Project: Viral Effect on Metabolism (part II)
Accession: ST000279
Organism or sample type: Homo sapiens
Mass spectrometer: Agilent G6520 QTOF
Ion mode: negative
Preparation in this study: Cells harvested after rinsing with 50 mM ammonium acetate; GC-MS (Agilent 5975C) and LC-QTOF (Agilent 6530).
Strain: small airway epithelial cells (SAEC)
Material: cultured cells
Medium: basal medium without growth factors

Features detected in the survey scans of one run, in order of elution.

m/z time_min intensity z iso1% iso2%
281.097 10.44 1.3e3 - - -
997.351 10.44 1.3e3 - - -
1147.280 10.44 1.2e3 - - -
217.004 10.44 1.1e3 - - -
627.116 10.45 2.2e3 - - -
670.177 10.45 1.9e3 1 46 -
743.176 10.45 1.1e3 - - -
648.192 10.47 3.5e3 - - -
335.067 10.47 3.1e3 - - -
389.118 10.47 2.1e3 - - -
767.143 10.47 1.9e3 - - -
501.171 10.47 1.9e3 - - -
322.082 10.47 1.8e3 - - -
236.078 10.47 1.4e3 - - -
425.060 10.49 3.6e3 - - -
505.080 10.49 3.4e3 1 23 -
773.225 10.49 3.1e3 1 35 -
879.189 10.49 1.6e3 - - -
228.930 10.49 1.3e3 - - -
405.132 10.49 1.1e3 - - -
435.123 10.50 3.1e3 - - -
535.127 10.50 2.9e3 1 30 -
626.120 10.50 2.9e3 - - -
1167.261 10.50 2.4e3 1 41 -
417.070 10.50 1.6e3 - - -
301.062 10.50 1.5e3 - - -
687.113 10.50 1.5e3 - - -
493.124 10.50 1.3e3 - - -
967.186 10.50 1.3e3 - - -
930.254 10.50 1.2e3 - - -
241.217 10.52 2.0e3 - - -
1034.991 10.52 2.0e3 - - -
715.410 10.52 1.5e3 - - -
691.976 10.52 1.2e3 - - -
1177.233 10.52 1.1e3 - - -
782.235 10.52 1.1e3 - - -
795.206 10.54 1.8e3 - - -
991.164 10.54 1.8e3 1 37 -
703.384 10.54 1.5e3 - - -
866.460 10.54 1.3e3 1 70 -
390.118 10.54 1.1e3 - - -
733.405 10.54 1.1e3 - - -
322.079 10.55 1.7e3 - - -
199.169 10.55 1.4e3 - - -
456.198 10.55 1.1e3 - - -
688.372 10.57 2.4e3 - - -
518.185 10.57 2.3e3 - - -
605.133 10.57 1.5e3 - - -
745.419 10.57 1.5e3 - - -
702.380 10.57 1.3e3 - - -
909.178 10.57 1.2e3 - - -
731.409 10.59 2.5e3 - - -
719.399 10.59 2.0e3 1 43 -
1013.145 10.59 1.7e3 - - -
674.358 10.59 1.6e3 - - -
633.299 10.59 1.5e3 - - -
929.162 10.59 1.5e3 - - -
838.475 10.59 1.5e3 - - -
689.398 10.60 3.7e3 - - -
451.161 10.60 3.4e3 - - -
589.064 10.60 1.9e3 - - -
672.374 10.60 1.7e3 - - -
201.030 10.60 1.6e3 - - -
703.380 10.60 1.5e3 - - -
683.075 10.60 1.2e3 - - -
747.417 10.60 1.2e3 - - -
646.355 10.60 1.1e3 - - -
479.174 10.60 1.1e3 - - -
410.096 10.62 3.4e3 - - -
863.491 10.62 3.3e3 1 58 -
419.050 10.62 2.7e3 - - -
253.075 10.62 2.6e3 - - -
717.400 10.62 2.2e3 - - -
421.007 10.62 1.8e3 - - -
687.097 10.62 1.8e3 - - -
647.346 10.62 1.6e3 - - -
676.355 10.62 1.5e3 - - -
730.389 10.62 1.4e3 - - -
219.082 10.62 1.2e3 - - -
716.396 10.62 1.2e3 - - -
330.981 10.62 1.1e3 - - -
265.149 10.62 1.1e3 - - -
753.064 10.64 3.5e3 1 25 -
704.372 10.64 2.9e3 - - -
837.475 10.64 2.5e3 - - -
690.389 10.64 2.0e3 - - -
531.220 10.64 1.2e3 - - -
1035.123 10.64 1.2e3 - - -
621.336 10.64 1.2e3 - - -
675.357 10.64 1.1e3 - - -
670.360 10.64 1.1e3 - - -
731.083 10.65 3.4e3 1 29 -
641.090 10.65 2.1e3 - - -
315.043 10.65 1.8e3 - - -
691.380 10.65 1.8e3 1 61 -
339.047 10.65 1.7e3 - - -
553.004 10.65 1.6e3 - - -
366.039 10.67 2.8e3 - - -
432.080 10.67 2.5e3 - - -
590.254 10.67 2.5e3 - - -
